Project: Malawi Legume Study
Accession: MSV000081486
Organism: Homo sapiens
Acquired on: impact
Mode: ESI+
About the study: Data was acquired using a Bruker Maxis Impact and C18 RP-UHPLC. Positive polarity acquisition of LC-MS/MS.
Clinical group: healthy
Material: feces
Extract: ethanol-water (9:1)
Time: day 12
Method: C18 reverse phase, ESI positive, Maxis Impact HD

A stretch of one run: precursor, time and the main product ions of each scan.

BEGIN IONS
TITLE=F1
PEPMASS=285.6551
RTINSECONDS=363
97.1044 10
104.1068 38
124.9950 11
152.0763 11
153.0536 11
154.9391 13
162.9456 21
167.0169 12
167.0406 11
176.1443 11
180.9564 14
184.0737 14
190.9604 10
198.9578 10
228.9756 14
244.0251 11
246.9957 12
256.1223 12
266.2809 19
268.2987 100
275.1476 29
277.1541 21
END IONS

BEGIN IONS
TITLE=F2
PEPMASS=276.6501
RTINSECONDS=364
104.1065 100
112.9911 38
124.9810 20
124.9988 42
135.1127 30
149.0239 44
150.1360 18
156.0797 24
163.0143 25
167.0441 20
169.0494 26
177.9375 21
184.0707 86
192.9601 19
198.9660 19
210.9622 20
214.9349 18
230.9890 19
240.0956 19
245.0313 28
258.0459 34
259.1294 22
END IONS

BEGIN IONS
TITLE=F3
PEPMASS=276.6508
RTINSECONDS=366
84.0888 23
104.1076 42
133.1048 21
136.9370 39
149.0237 65
154.9376 35
158.0226 28
169.1198 22
172.9559 22
181.0273 28
184.0722 100
190.9467 25
193.0968 20
216.9720 55
228.9807 35
246.9769 20
255.0016 25
255.9932 35
263.1299 21
267.7025 28
268.1494 41
273.0027 35
END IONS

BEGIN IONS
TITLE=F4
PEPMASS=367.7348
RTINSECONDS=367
104.1097 16
112.9896 16
136.9299 14
154.9400 13
156.0334 10
162.9458 13
163.0134 12
184.0708 54
198.9632 14
210.9635 12
228.9784 10
240.0994 13
268.1512 16
275.1529 74
276.1570 14
276.8553 12
277.1514 100
286.1564 68
293.1644 21
296.0587 11
297.1650 24
298.1666 22
END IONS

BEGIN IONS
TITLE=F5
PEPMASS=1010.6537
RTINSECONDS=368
104.1065 9
146.9827 2
184.0712 2
313.2698 5
459.2476 41
460.2484 9
461.2562 3
478.3300 1
496.3449 3
515.3162 19
515.8173 2
516.3184 4
517.3260 2
518.3217 100
519.3253 23
520.3299 4
521.3335 1
762.9851 3
763.4983 2
763.9935 2
1010.6486 2
END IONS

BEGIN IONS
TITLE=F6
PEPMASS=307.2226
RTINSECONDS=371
83.0902 10
84.0811 7
85.1048 8
95.0060 8
104.1086 7
125.1253 8
136.9345 8
151.1510 8
152.9891 9
158.9617 8
167.0394 9
168.8217 15
192.8893 7
211.0726 7
218.0229 8
256.0175 9
267.9481 11
275.1483 8
276.0031 9
277.1548 38
295.1373 11
307.2203 100
END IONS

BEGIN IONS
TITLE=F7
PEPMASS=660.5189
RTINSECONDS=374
229.1516 5
299.1458 2
319.1760 4
319.2227 100
319.2868 1
320.1727 1
320.2256 16
321.2306 3
349.6907 1
364.1960 1
364.2816 72
365.2865 13
366.2872 4
382.2670 1
422.9072 1
487.3060 1
496.3341 1
514.8118 1
515.3269 2
515.8162 2
END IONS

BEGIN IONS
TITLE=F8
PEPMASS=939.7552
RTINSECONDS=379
321.2085 5
322.2120 1
339.2189 27
340.2226 5
345.2365 10
357.2294 37
358.2328 8
359.2341 1
375.2400 18
376.2434 4
639.4881 100
640.4917 41
641.4929 10
642.4964 2
643.4861 2
END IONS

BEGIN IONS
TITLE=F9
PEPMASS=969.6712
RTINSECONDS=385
86.0963 9
174.0555 12
184.0746 12
197.1483 9
205.1288 10
319.1157 8
331.2014 10
433.2122 10
493.1258 9
496.3379 13
497.2547 10
499.2916 8
499.3428 17
515.7099 10
522.3588 15
544.3203 17
567.1326 9
671.2231 9
789.9493 8
896.4570 9
966.9112 10
969.6768 100
END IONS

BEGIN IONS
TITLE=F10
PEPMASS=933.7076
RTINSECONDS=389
337.2033 12
338.2047 2
343.2210 37
344.2248 2
355.2141 47
356.2180 9
357.2147 1
373.2244 35
374.2275 6
375.2297 1
635.4565 100
636.4606 38
637.4622 9
638.4622 2
639.4550 2
641.4755 4
END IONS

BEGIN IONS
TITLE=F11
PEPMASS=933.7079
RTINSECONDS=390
337.2032 12
338.2067 2
343.2205 35
344.2230 2
355.2138 51
356.2175 10
357.2193 1
359.2076 2
373.2252 37
374.2275 7
375.2290 2
635.4569 100
636.4600 39
637.4630 8
638.4702 2
639.4514 2
641.4743 4
END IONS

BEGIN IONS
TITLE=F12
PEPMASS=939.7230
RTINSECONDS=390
321.2383 1
343.2201 100
344.2242 20
345.2272 2
355.2142 2
356.2183 2
373.2228 2
374.2273 2
635.4570 2
636.4618 4
637.4595 4
638.4629 1
639.4477 2
641.4736 25
642.4775 9
643.4800 2
END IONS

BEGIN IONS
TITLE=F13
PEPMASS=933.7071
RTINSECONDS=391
337.2029 13
338.2057 2
343.2201 30
344.2188 2
355.2137 44
356.2156 9
359.2071 1
373.2243 36
374.2287 5
631.3713 1
635.2734 1
635.3289 1
635.4565 100
636.3372 1
636.4592 39
637.4644 10
638.4564 2
641.4759 4
END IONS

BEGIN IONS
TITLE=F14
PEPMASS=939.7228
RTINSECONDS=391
299.1342 1
321.2396 5
343.0935 1
343.1616 2
343.2213 100
344.2234 23
345.2280 2
355.2138 4
356.2153 3
373.2225 2
374.2310 2
635.4620 3
636.4688 5
637.4661 4
638.4700 1
639.4520 2
641.4731 31
642.4167 1
642.4750 14
643.4282 1
643.4775 3
643.5202 2
END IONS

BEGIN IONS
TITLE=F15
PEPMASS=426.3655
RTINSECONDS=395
85.0304 100
95.0708 11
97.1032 10
135.1199 18
137.1287 11
165.0885 12
225.2175 11
233.9749 9
235.1168 14
253.2676 9
260.1355 9
267.8841 11
294.0884 10
306.0764 9
355.2291 15
364.2305 10
367.2844 35
373.2265 19
377.7719 9
411.3195 10
423.3458 16
424.3372 29
END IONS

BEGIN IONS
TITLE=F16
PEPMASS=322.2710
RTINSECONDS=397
84.0797 1
89.0414 1
104.1055 1
113.0975 2
119.0374 2
129.1089 2
149.0072 2
154.9987 2
184.0741 2
190.9655 1
209.1221 1
255.1359 2
261.0047 1
262.0301 1
267.2696 1
268.0813 1
277.9055 2
278.2235 2
306.8375 1
320.2247 1
320.2784 2
322.2706 100
END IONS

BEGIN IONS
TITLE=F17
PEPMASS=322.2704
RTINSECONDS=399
81.0729 5
85.1069 5
97.0681 5
182.0927 4
191.0642 4
249.1132 4
260.1133 3
305.2306 4
320.1587 4
322.2678 100
END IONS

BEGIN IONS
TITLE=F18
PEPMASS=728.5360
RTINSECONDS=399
112.0280 1
131.0003 2
149.0103 2
197.1185 2
206.1237 3
243.1410 6
263.2375 2
319.1940 2
337.2027 8
338.2075 2
374.2570 42
374.7583 20
375.2590 7
375.7626 1
377.2646 100
378.2680 16
551.3969 15
551.9003 10
552.3994 4
552.9012 1
END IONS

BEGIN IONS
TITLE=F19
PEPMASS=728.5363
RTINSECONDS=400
131.0014 2
149.0111 2
197.1177 2
206.1214 2
243.1412 5
319.1927 2
337.2037 7
338.2051 1
374.2567 43
374.7588 20
375.2610 7
375.7618 1
376.2515 1
377.2645 100
378.2674 16
551.3978 13
551.8997 11
552.4008 4
553.3956 1
END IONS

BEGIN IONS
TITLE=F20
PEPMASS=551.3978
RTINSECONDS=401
83.0892 4
149.0097 5
161.1291 4
167.0214 4
197.1199 7
202.1188 3
206.1253 5
223.0512 2
243.1426 3
263.2385 5
319.1904 3
337.2053 18
355.2101 2
371.2266 3
374.2566 100
374.3100 3
374.7584 25
375.2609 12
376.2598 4
548.3676 3
549.3255 3
551.4014 3
END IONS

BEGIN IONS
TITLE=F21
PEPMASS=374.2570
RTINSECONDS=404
81.0716 5
95.0846 4
123.1149 2
131.0019 4
133.0986 5
149.0113 8
161.1312 3
167.0200 11
197.1193 5
206.1241 6
243.1397 5
245.2240 3
263.2341 11
319.1978 3
337.2043 32
337.2658 3
338.2077 6
339.2032 2
355.2121 7
372.2581 3
372.3060 2
374.2568 100
END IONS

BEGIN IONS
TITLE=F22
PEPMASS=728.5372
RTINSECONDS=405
131.0003 2
197.1166 2
206.1225 1
243.1391 1
319.1925 2
337.2030 8
338.2021 1
374.2570 30
374.7588 16
375.2618 5
377.2647 100
378.2677 15
379.2733 1
551.3959 14
551.8974 9
552.4021 4
END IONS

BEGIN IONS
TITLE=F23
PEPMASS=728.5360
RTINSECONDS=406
197.1198 1
335.1883 1
337.1975 2
362.8376 1
374.2589 11
374.7559 6
375.2574 1
375.7622 2
377.2650 100
378.1118 1
378.2676 18
388.3305 1
400.2723 1
401.2235 1
415.2071 1
551.3911 4
551.9015 3
552.4335 2
725.3895 1
725.4643 2
END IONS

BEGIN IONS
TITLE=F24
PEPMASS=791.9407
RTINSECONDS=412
84.0471 7
104.1056 8
126.0547 22
138.0544 25
144.0623 21
168.0594 8
184.0709 17
186.0749 45
204.0844 100
282.2842 8
300.2834 8
350.1432 10
366.1390 39
367.1451 8
487.2803 10
526.4814 16
527.4893 19
528.1855 8
544.4993 34
545.5073 21
706.5533 8
715.2790 8
END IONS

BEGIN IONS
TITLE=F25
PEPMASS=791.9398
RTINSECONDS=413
126.0540 21
138.0557 7
144.0654 10
168.0644 11
184.0760 12
186.0733 18
204.0855 100
205.0879 19
282.2777 17
300.2908 6
350.1437 7
366.1338 44
367.1422 6
466.3318 7
512.1955 14
513.1888 6
526.4775 11
528.1957 7
544.4930 50
545.5015 15
569.2231 7
715.2827 7
END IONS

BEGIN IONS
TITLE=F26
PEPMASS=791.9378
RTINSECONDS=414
84.0459 7
126.0532 21
138.0535 22
144.0654 18
168.0635 17
184.0727 23
186.0762 27
204.0847 100
205.0915 13
264.2654 6
282.2818 11
366.1419 30
466.3279 8
512.2111 8
526.4839 20
527.4924 6
544.4983 27
545.5030 17
546.3418 7
569.2123 9
789.6346 7
790.3942 8
END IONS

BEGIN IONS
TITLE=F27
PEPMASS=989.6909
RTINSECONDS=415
104.1077 5
124.9991 4
138.0552 2
184.0711 32
185.0759 3
204.0875 2
258.1083 3
267.1927 2
487.2802 5
500.4688 4
504.3035 2
506.3018 5
507.3756 4
522.9578 2
524.3715 100
525.3049 3
525.3718 48
526.3764 4
528.4413 2
546.3481 6
547.3575 4
987.6029 2
END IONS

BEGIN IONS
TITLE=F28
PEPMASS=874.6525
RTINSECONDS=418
86.0981 3
104.1067 9
146.9840 4
184.0729 8
185.1236 2
285.1632 3
301.1176 3
341.3050 10
466.1296 3
487.2804 43
488.2816 6
489.2827 3
510.7729 3
524.3686 11
525.3691 5
536.3763 3
541.2607 2
546.3545 100
547.3578 47
548.3563 10
582.7869 3
848.1318 2
END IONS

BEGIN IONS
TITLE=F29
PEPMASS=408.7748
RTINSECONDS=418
96.0835 10
118.9210 16
123.1200 12
127.1113 11
136.9323 12
149.0139 11
157.1103 9
167.0459 12
184.0712 24
279.2809 10
282.8509 8
290.0826 10
291.1673 57
291.7446 12
299.6713 100
300.1750 13
308.6821 14
313.2739 9
335.3169 9
359.2425 18
379.3365 10
406.3400 11
END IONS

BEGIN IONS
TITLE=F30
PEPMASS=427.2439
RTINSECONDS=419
85.0299 82
95.0856 10
99.0805 5
132.1035 13
161.0948 5
167.0552 5
264.0926 5
267.2651 5
291.1623 6
301.1418 7
302.7699 7
311.2868 5
315.1258 6
316.0931 5
332.8214 6
335.0799 5
369.3039 8
376.3576 5
411.4107 7
425.2889 5
425.3459 7
427.2436 100
END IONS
